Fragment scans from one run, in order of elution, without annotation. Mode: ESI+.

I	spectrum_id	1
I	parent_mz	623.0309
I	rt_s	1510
m/z,相対強度
623.033,999
558.018,374
540.009,869
477.990,427
413.977,333
393.974,548
$$$$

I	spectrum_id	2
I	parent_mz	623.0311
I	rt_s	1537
m/z,相対強度
623.033,999
540.010,560
455.990,236
$$$$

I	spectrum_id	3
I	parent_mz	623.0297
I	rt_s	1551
m/z,相対強度
623.034,999
558.018,450
540.007,843
477.990,524
$$$$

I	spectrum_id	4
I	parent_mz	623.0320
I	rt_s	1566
m/z,相対強度
623.033,999
540.007,796
477.993,425
393.969,348
$$$$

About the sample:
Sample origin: Burkholderia
Instrument: impact
Medium: LB
Extract: ethyl acetate
Time: 24 h
Strain: Burkholderia cenocepacia J2315
Study: Burkholderia trimethoprim LB
Keywords: Burkholderia, Trimethoprim
MassIVE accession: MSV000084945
